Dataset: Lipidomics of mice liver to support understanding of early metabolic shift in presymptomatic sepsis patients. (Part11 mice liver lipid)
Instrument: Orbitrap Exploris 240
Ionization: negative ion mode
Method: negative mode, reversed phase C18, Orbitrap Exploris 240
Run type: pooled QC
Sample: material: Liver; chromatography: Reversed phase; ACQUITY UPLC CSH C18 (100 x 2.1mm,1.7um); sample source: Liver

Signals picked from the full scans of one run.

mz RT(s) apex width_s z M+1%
896.644 831 2.8e5 3 1 58
316.948 831 2.6e5 14 - -
1055.046 831 2.6e5 5 - -
1345.004 831 2.5e5 8 1 94
1344.006 831 1.8e5 7 - -
1388.004 831 1.7e5 6 1 116
1103.182 831 1.6e5 4 - -
1195.097 831 1.6e5 8 - -
384.935 831 1.4e5 12 - -
828.657 832 1.1e6 4 1 56
818.628 832 3.4e5 3 1 52
1431.119 832 3.4e5 12 - -
1379.220 832 2.5e5 14 - -
493.242 832 2.3e5 14 - -
1382.218 832 2.1e5 15 1 67
833.674 832 1.9e5 5 - -
1279.296 832 1.7e5 3 1 99
1476.123 832 1.6e5 9 1 93
1416.162 832 1.5e5 3 - -
1185.180 832 2.8e5 3 1 81
1329.198 832 2.2e5 12 - -
394.891 832 2.1e5 16 - -
1204.096 832 1.8e5 8 - -
341.049 832 1.6e5 14 - -
680.575 833 1.3e6 3 1 54
707.594 833 7.5e5 3 - -
1427.118 833 3.3e5 12 - -
1303.209 833 2.6e5 7 - -
1305.209 833 2.5e5 14 - -
1216.133 833 2.3e5 9 - -
1263.139 834 7.0e5 12 1 114
1338.194 834 9.5e5 8 - -
1331.165 834 6.8e5 6 - -
804.105 835 5.7e5 4 1 81
1429.118 835 4.9e5 21 - -
1362.289 835 3.5e5 5 - -
1072.167 835 2.9e5 3 - -
1301.227 835 1.2e6 3 1 57
1291.198 835 1.2e6 4 1 95
203.074 835 1.1e6 4 - -
201.071 835 8.4e5 4 - -
894.157 835 5.5e5 5 - -
372.901 835 4.4e5 5 - -
1351.178 835 4.2e5 5 - -
1374.182 835 3.7e5 6 1 122
893.156 835 3.7e5 5 - -
576.863 835 3.6e5 6 - -
1273.304 836 1.2e6 4 1 115
299.044 836 1.0e6 5 - -
935.112 836 8.5e5 4 1 79
1260.285 836 7.1e5 4 1 99
816.178 836 6.5e5 3 - -
878.213 836 6.1e5 3 - -
227.493 836 5.7e5 4 - -
1325.195 836 5.2e5 8 - -
1353.183 836 5.1e5 6 - -
1387.168 836 4.4e5 5 - -
288.937 836 3.4e5 8 - -
521.082 837 1.4e6 5 - -
1102.257 837 1.1e6 5 1 103
1326.180 837 9.8e5 6 1 112
1265.227 837 9.3e5 17 1 116
1101.259 837 9.0e5 4 - -
1011.200 837 8.6e5 6 1 78
1336.197 837 7.2e5 8 1 106
1339.192 837 7.2e5 8 1 70
1348.215 837 5.4e5 5 1 107
1346.223 837 4.7e5 6 - -
523.081 837 4.6e5 3 - -
913.662 837 4.0e5 6 - -
1179.176 837 1.5e6 10 1 46
1370.150 837 6.0e5 10 - -
1147.092 837 5.2e5 3 - -
1367.151 837 4.9e5 22 - -
325.184 837 3.6e5 439 - -
1203.174 838 1.4e6 7 - -
1269.222 838 6.2e5 17 1 64
671.100 838 4.1e5 6 1 61
1279.300 838 3.5e5 3 - -
593.122 838 3.0e5 7 - -
508.876 838 2.4e5 5 - -
1206.068 839 2.9e5 4 1 76
311.169 839 2.8e5 420 - -
1382.217 839 2.0e5 9 - -
1183.268 839 1.3e6 3 1 111
1194.160 839 4.9e5 3 1 87
1193.160 839 3.1e5 3 - -
1323.110 839 2.9e5 3 1 107
950.164 839 2.2e5 5 1 84
1198.151 839 1.8e5 3 - -
1009.131 841 1.5e5 3 - -
995.078 841 7.1e5 4 1 83
1233.265 841 4.2e5 4 - -
1038.235 841 3.7e5 5 - -
1111.165 841 2.6e5 3 - -
1110.166 841 2.2e5 3 - -
666.604 841 2.1e5 4 - -
1133.132 841 1.7e5 5 1 58
1013.091 841 1.5e5 6 - -
1082.242 841 1.4e5 3 1 96
1145.139 842 1.0e6 5 1 112
1155.166 842 1.0e6 4 1 89
1125.208 842 1.0e6 5 1 112
1144.133 842 8.8e5 5 - -
1120.233 842 8.6e5 3 1 68
1154.164 842 8.4e5 3 - -
1234.261 842 6.0e5 4 1 114
1320.147 842 2.8e5 4 1 124
1330.040 842 2.2e5 4 1 103
1319.143 842 2.0e5 3 - -
811.126 842 1.7e5 4 1 48
1041.232 842 1.7e5 3 - -
210.950 842 1.7e5 12 - -
1041.084 842 1.7e5 5 1 77
1217.225 842 1.6e5 7 1 69
1114.228 843 4.5e5 6 - -
299.002 843 2.0e5 10 - -
1383.211 843 1.6e5 12 - -
637.589 843 1.5e5 6 - -
1205.263 843 9.8e5 4 1 113
1209.258 843 5.7e5 3 1 57
749.135 843 1.5e5 5 - -
256.955 844 1.9e5 12 - -
341.049 844 1.6e5 11 - -
206.973 845 1.2e6 14 - -
1371.158 845 4.1e5 12 - -
1483.139 845 1.6e5 8 1 91
1291.166 845 1.5e5 5 - -
678.604 846 1.3e6 4 1 49
1180.200 846 4.2e5 3 - -
668.575 846 3.5e5 4 1 69
695.595 846 2.0e5 3 1 61
1183.200 846 1.8e5 5 1 70
1278.302 846 1.7e5 3 1 104
1270.070 846 1.7e5 4 1 86
1120.208 847 1.5e6 5 1 49
1229.205 847 8.7e5 5 1 105
935.110 847 3.8e5 4 1 68
1373.174 847 2.5e5 10 1 72
493.242 847 1.6e5 12 - -
1400.230 847 1.5e5 11 - -
1153.189 847 1.2e6 5 1 78
1098.202 847 1.1e6 10 - -
1151.193 847 9.6e5 5 1 104
1139.242 847 6.0e5 3 1 99
652.588 847 5.7e5 4 1 47
1185.177 847 4.8e5 5 1 110
1206.101 847 4.8e5 5 1 80
1214.128 847 3.9e5 5 1 109
1204.099 847 3.7e5 5 1 103
1345.161 847 2.8e5 6 1 81
1174.201 847 2.3e5 4 - -
1225.222 847 1.6e5 8 1 94
1397.237 847 1.6e5 7 - -
642.560 847 1.4e5 3 - -
249.978 848 3.5e5 181 - -
1150.143 848 3.3e5 3 - -
1421.178 848 1.8e5 5 1 108
1283.195 848 1.4e5 5 - -
1321.254 849 4.9e5 3 - -
1372.172 849 2.9e5 8 - -
842.672 849 2.4e5 4 1 51
389.077 849 2.4e5 8 - -
1089.126 849 1.2e6 5 - -
1243.238 849 7.3e5 3 1 88
1241.235 849 4.5e5 3 1 105
995.077 849 3.3e5 6 1 89
1259.178 849 3.0e5 3 1 96
1091.124 849 2.8e5 4 1 36
1262.177 849 1.7e5 7 - -
1296.142 849 1.7e5 3 - -
1363.208 850 3.0e5 3 - -
1286.193 850 2.1e5 5 1 98
1361.205 850 1.8e5 4 1 106
1284.195 850 1.6e5 6 - -
521.083 850 7.7e5 5 1 38
1145.204 850 3.3e5 5 - -
1143.205 850 2.9e5 8 - -
1344.163 850 2.7e5 7 - -
611.132 850 2.5e5 3 - -
1173.291 850 2.0e5 7 - -
1071.166 850 1.9e5 6 - -
1099.197 851 1.1e6 10 - -
1402.180 851 1.0e6 7 - -
1147.093 851 8.7e5 4 1 64
1145.095 851 7.6e5 4 1 84
1405.184 851 5.9e5 6 - -
595.100 851 4.2e5 7 - -
1009.131 851 2.3e5 3 - -
650.867 851 2.3e5 7 - -
1011.131 851 1.9e5 5 - -
951.164 851 1.8e5 7 - -
592.836 851 1.6e5 8 - -
1190.236 852 1.3e6 5 1 90
789.145 852 9.8e5 3 1 45
1322.535 852 9.4e5 3 1 99
1353.191 852 9.4e5 14 1 132
1268.228 852 8.9e5 9 - -
299.043 852 7.3e5 4 - -
1375.246 852 6.6e5 5 1 136
